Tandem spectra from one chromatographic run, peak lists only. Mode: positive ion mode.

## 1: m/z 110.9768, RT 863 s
    78.000 = 32
    82.998 = 8
    87.005 = 100
    87.032 = 4
    88.025 = 4
    90.010 = 3
    96.010 = 74
    96.955 = 4
    97.012 = 15
    98.007 = 3
    99.014 = 13
    100.012 = 3
    105.014 = 9
    106.016 = 3
    106.034 = 2

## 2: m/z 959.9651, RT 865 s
    181.083 = 23
    214.952 = 12
    225.954 = 20
    251.957 = 14
    321.931 = 13
    364.853 = 10
    377.464 = 14
    405.022 = 14
    434.942 = 11
    444.948 = 16
    451.967 = 15
    453.955 = 13
    491.659 = 11
    544.918 = 12
    623.600 = 12
    628.199 = 14
    640.678 = 16
    650.940 = 15
    667.591 = 24
    688.811 = 16
    694.429 = 15
    701.665 = 11
    715.233 = 21
    728.759 = 12
    771.229 = 16
    776.435 = 11
    780.815 = 19
    783.571 = 10
    789.977 = 9
    796.715 = 11
    860.636 = 12
    893.536 = 12
    920.431 = 16
    957.923 = 14
    958.001 = 100
    959.969 = 33

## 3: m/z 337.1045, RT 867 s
    113.093 = 11
    117.000 = 13
    123.019 = 15
    131.932 = 10
    155.071 = 12
    165.005 = 14
    169.919 = 12
    175.008 = 10
    177.024 = 8
    201.858 = 15
    207.917 = 5
    208.951 = 13
    224.964 = 17
    242.836 = 10
    242.934 = 7
    243.009 = 10
    245.227 = 20
    246.906 = 8
    248.137 = 12
    257.054 = 11
    258.859 = 5
    265.965 = 13
    270.909 = 12
    271.912 = 17
    281.009 = 11
    292.136 = 17
    295.064 = 10
    298.178 = 9
    303.272 = 6
    306.951 = 8
    313.894 = 11
    320.290 = 17
    321.278 = 11
    331.220 = 12
    337.108 = 100

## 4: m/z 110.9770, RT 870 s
    77.999 = 11
    87.006 = 100
    87.040 = 5
    88.004 = 4
    88.023 = 4
    88.951 = 4
    96.010 = 52
    97.009 = 14
    97.032 = 5
    97.919 = 3
    99.013 = 13
    99.950 = 3
    105.015 = 8
    107.016 = 3
    108.019 = 5
    110.976 = 9

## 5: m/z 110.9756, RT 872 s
    78.000 = 20
    82.998 = 3
    87.006 = 95
    88.005 = 7
    88.952 = 6
    89.003 = 5
    94.012 = 7
    96.011 = 100
    96.091 = 5
    96.104 = 5
    97.014 = 4
    97.029 = 8
    98.011 = 6
    99.014 = 42
    100.033 = 5
    104.955 = 4
    105.016 = 15
    110.977 = 16

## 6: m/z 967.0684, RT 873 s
    229.930 = 6
    248.921 = 8
    250.909 = 5
    270.948 = 7
    299.927 = 11
    317.948 = 6
    321.928 = 16
    342.015 = 8
    360.918 = 5
    389.858 = 8
    409.827 = 7
    411.963 = 5
    432.370 = 7
    443.877 = 7
    456.945 = 10
    473.137 = 5
    482.993 = 8
    523.942 = 5
    548.286 = 8
    559.269 = 10
    573.183 = 7
    621.052 = 10
    627.842 = 5
    632.877 = 7
    677.990 = 5
    701.161 = 9
    707.012 = 8
    714.102 = 6
    760.686 = 5
    807.994 = 11
    810.279 = 6
    921.870 = 7
    921.928 = 11
    922.009 = 100
    922.962 = 16
    923.014 = 23

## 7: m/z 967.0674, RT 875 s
    134.087 = 9
    247.930 = 7
    250.911 = 8
    289.954 = 8
    319.923 = 9
    321.925 = 8
    340.922 = 10
    365.997 = 7
    377.012 = 8
    485.744 = 6
    489.486 = 9
    533.852 = 4
    604.545 = 6
    604.630 = 9
    619.674 = 8
    678.869 = 8
    680.023 = 5
    680.267 = 13
    690.848 = 8
    720.640 = 4
    769.726 = 8
    770.918 = 6
    784.088 = 6
    789.997 = 12
    795.664 = 10
    814.666 = 4
    850.924 = 5
    895.906 = 5
    921.911 = 5
    922.005 = 100
    922.611 = 8
    923.005 = 30
    924.016 = 4
    925.874 = 6
    928.059 = 4
    959.869 = 6

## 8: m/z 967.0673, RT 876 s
    132.987 = 6
    227.928 = 10
    232.919 = 7
    238.957 = 10
    319.938 = 9
    348.875 = 7
    368.989 = 6
    446.760 = 10
    451.955 = 11
    453.938 = 9
    454.787 = 11
    484.705 = 14
    512.764 = 8
    513.670 = 7
    545.952 = 11
    565.966 = 19
    569.560 = 6
    670.599 = 6
    673.793 = 11
    677.996 = 6
    679.992 = 6
    698.968 = 7
    699.670 = 7
    745.574 = 10
    757.828 = 7
    763.167 = 7
    769.047 = 10
    782.761 = 8
    782.844 = 6
    789.973 = 6
    796.810 = 10
    886.031 = 10
    922.015 = 100
    922.237 = 6
    923.008 = 48
    924.023 = 17

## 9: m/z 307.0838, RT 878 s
    76.036 = 9
    84.046 = 17
    121.970 = 12
    129.881 = 9
    130.050 = 100
    131.049 = 28
    133.933 = 10
    134.928 = 9
    137.099 = 10
    140.017 = 11
    141.135 = 10
    149.003 = 10
    162.021 = 17
    171.144 = 10
    173.023 = 9
    177.036 = 13
    179.050 = 12
    179.987 = 10
    182.935 = 11
    202.051 = 10
    209.004 = 10
    210.001 = 10
    219.015 = 11
    219.069 = 9
    221.944 = 14
    231.044 = 16
    232.939 = 9
    234.071 = 13
    235.018 = 16
    241.064 = 9
    248.918 = 10
    257.078 = 9
    291.057 = 13
    296.938 = 11
    297.054 = 9
    297.907 = 12

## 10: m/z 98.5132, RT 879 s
    86.007 = 19
    87.004 = 100
    88.028 = 20
    90.948 = 9
    96.009 = 38
    97.010 = 11

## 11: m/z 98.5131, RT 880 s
    81.938 = 9
    87.004 = 100
    96.009 = 10

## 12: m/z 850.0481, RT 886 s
    149.973 = 3
    154.972 = 5
    175.988 = 6
    232.919 = 3
    236.961 = 6
    245.938 = 13
    246.918 = 6
    248.913 = 5
    299.924 = 5
    319.938 = 6
    354.434 = 4
    359.351 = 4
    359.954 = 5
    389.988 = 3
    432.925 = 4
    440.996 = 3
    504.722 = 4
    523.948 = 5
    543.970 = 4
    563.982 = 4
    583.976 = 4
    627.255 = 4
    630.390 = 3
    635.956 = 6
    655.813 = 3
    656.984 = 3
    675.979 = 10
    693.994 = 4
    697.988 = 3
    791.400 = 3
    807.998 = 100
    809.007 = 23
    809.998 = 4
    810.044 = 3
    811.948 = 4
    850.040 = 20

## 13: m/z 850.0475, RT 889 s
    140.059 = 3
    149.973 = 3
    236.961 = 3
    238.957 = 4
    246.924 = 10
    247.925 = 4
    249.895 = 5
    276.973 = 4
    287.947 = 2
    294.903 = 3
    299.931 = 3
    301.923 = 3
    317.938 = 9
    318.936 = 3
    319.936 = 12
    336.940 = 2
    339.959 = 3
    351.087 = 3
    370.678 = 2
    379.026 = 3
    401.345 = 3
    409.934 = 3
    420.729 = 3
    471.951 = 2
    505.771 = 3
    527.885 = 3
    543.953 = 3
    563.943 = 2
    606.719 = 3
    623.544 = 3
    655.981 = 4
    675.986 = 4
    687.889 = 3
    693.987 = 6
    807.996 = 100
    808.999 = 13

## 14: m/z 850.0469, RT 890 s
    153.984 = 8
    161.037 = 3
    185.944 = 3
    202.931 = 3
    206.951 = 4
    227.931 = 4
    236.962 = 4
    243.937 = 7
    245.937 = 12
    248.920 = 7
    256.966 = 4
    257.941 = 3
    259.954 = 3
    295.008 = 5
    297.928 = 3
    304.927 = 3
    317.949 = 3
    324.949 = 3
    359.948 = 5
    372.728 = 3
    392.931 = 3
    411.901 = 3
    441.985 = 5
    457.831 = 3
    460.277 = 3
    460.994 = 4
    531.743 = 3
    563.966 = 5
    596.329 = 4
    670.262 = 4
    675.982 = 20
    676.977 = 3
    686.900 = 3
    807.998 = 100
    808.999 = 24
    850.044 = 16

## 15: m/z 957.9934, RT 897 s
    79.057 = 15
    175.983 = 15
    228.910 = 16
    349.927 = 11
    353.919 = 8
    453.930 = 9
    553.500 = 13
    581.909 = 11
    601.953 = 9
    655.988 = 5
    683.262 = 14
    713.978 = 10
    820.033 = 15
    825.964 = 16
    826.972 = 18
    827.987 = 10
    877.886 = 15
    921.971 = 13
    958.003 = 100

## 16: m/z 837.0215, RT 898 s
    171.995 = 36
    339.941 = 63
    413.681 = 49
    472.952 = 23
    562.714 = 49
    571.317 = 63
    573.048 = 36
    583.947 = 22
    632.863 = 35
    670.785 = 37
    764.951 = 33
    807.975 = 15
    837.031 = 100

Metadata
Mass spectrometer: maXis 4G
Study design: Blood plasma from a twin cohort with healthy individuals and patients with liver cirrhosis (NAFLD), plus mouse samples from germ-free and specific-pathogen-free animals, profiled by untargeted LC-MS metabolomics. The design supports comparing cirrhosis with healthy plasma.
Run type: blank
Study: Nobel twin study blood plasma
